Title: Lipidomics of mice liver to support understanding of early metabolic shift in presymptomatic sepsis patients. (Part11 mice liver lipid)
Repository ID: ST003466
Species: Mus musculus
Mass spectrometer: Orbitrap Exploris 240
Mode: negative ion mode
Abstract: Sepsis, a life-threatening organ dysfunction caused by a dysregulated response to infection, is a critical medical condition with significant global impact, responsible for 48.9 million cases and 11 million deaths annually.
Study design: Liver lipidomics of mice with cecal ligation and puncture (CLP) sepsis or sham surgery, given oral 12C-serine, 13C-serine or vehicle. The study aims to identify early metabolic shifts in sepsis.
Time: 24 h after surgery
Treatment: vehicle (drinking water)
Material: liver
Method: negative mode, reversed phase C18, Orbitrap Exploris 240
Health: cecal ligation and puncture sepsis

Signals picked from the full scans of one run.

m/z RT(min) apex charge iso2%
970.108 9.54 2.2e5 1 -
1006.123 9.54 1.5e5 1 71
977.170 9.55 1.3e5 1 85
1021.199 9.56 2.6e5 1 73
970.202 9.57 1.1e5 1 -
947.181 9.57 1.1e5 1 40
257.819 9.58 1.0e5 - -
788.545 9.60 1.3e5 1 -
535.288 9.61 7.8e4 - -
255.822 9.62 1.0e5 - -
766.539 9.64 2.7e5 1 24
624.479 9.64 9.0e4 1 -
663.367 9.65 3.9e5 - -
696.487 9.65 2.2e5 - -
1118.442 9.66 1.7e5 - -
608.507 9.66 1.5e5 1 -
972.509 9.66 1.2e5 - -
876.513 9.66 1.0e5 - -
344.135 9.66 8.0e4 - -
595.487 9.67 3.8e5 1 -
536.504 9.67 1.6e5 1 -
201.071 9.67 1.5e5 - -
676.520 9.67 1.0e5 1 -
239.949 9.68 4.2e5 - -
235.926 9.68 3.5e5 - -
1052.535 9.68 3.4e5 1 -
225.897 9.68 3.1e5 - -
231.932 9.68 2.8e5 - -
512.166 9.68 2.5e5 - -
935.463 9.68 2.3e5 1 -
977.471 9.68 2.0e5 - -
664.370 9.68 1.7e5 1 -
205.988 9.68 1.5e5 - -
981.466 9.68 1.4e5 - -
271.921 9.68 1.3e5 - -
203.082 9.68 1.3e5 - -
1045.519 9.68 1.0e5 - -
1046.448 9.68 9.7e4 - -
979.463 9.68 8.3e4 - -
1113.507 9.68 7.6e4 - -
227.495 9.68 7.6e4 - -
203.087 9.70 3.0e5 - -
1025.161 9.70 1.2e5 - -
621.521 9.70 1.1e5 - -
858.608 9.70 1.1e5 - -
743.139 9.70 1.0e5 1 -
291.200 9.70 8.5e4 - -
1005.466 9.70 8.3e4 - -
844.562 9.71 4.8e5 - -
985.552 9.71 4.1e5 1 -
848.497 9.71 3.6e5 - -
850.497 9.71 1.9e5 - -
905.523 9.71 1.7e5 - -
1013.089 9.71 1.6e5 - -
938.553 9.71 1.5e5 1 -
912.549 9.71 1.4e5 - -
1328.049 9.71 1.4e5 1 -
1015.088 9.71 1.2e5 - -
203.074 9.71 1.1e5 - -
1119.446 9.71 1.1e5 1 -
653.508 9.71 1.0e5 - -
449.312 9.71 9.9e4 - -
1186.429 9.71 8.4e4 - -
994.439 9.71 8.3e4 1 -
1034.478 9.71 7.9e4 - -
1121.527 9.71 7.5e4 - -
906.557 9.72 2.5e5 1 22
953.516 9.72 2.0e5 - -
994.501 9.72 1.5e5 1 -
697.490 9.72 1.2e5 - -
853.534 9.72 1.0e5 - -
1049.454 9.72 9.9e4 - -
1016.569 9.72 9.9e4 - -
1124.461 9.72 8.7e4 - -
713.512 9.72 8.5e4 - -
989.488 9.73 4.1e5 - -
990.566 9.73 3.4e5 - -
944.463 9.73 8.6e4 - -
973.511 9.73 8.3e4 - -
1085.128 9.74 2.6e5 1 102
874.500 9.74 2.5e5 - -
1050.454 9.74 2.4e5 1 -
845.566 9.74 2.4e5 1 48
910.484 9.74 2.3e5 1 -
1057.475 9.74 1.8e5 1 -
871.581 9.74 1.6e5 - -
968.571 9.74 1.6e5 - -
966.565 9.74 1.4e5 - -
978.459 9.74 1.2e5 - -
913.553 9.74 1.0e5 - -
277.184 9.74 8.5e4 - -
940.467 9.74 7.7e4 - -
888.505 9.75 3.8e5 1 21
491.359 9.75 3.0e5 1 -
904.520 9.75 2.7e5 - -
875.510 9.75 2.6e5 - -
849.501 9.75 1.8e5 - -
974.521 9.75 1.3e5 1 -
1014.091 9.75 1.3e5 - -
916.485 9.75 1.2e5 1 47
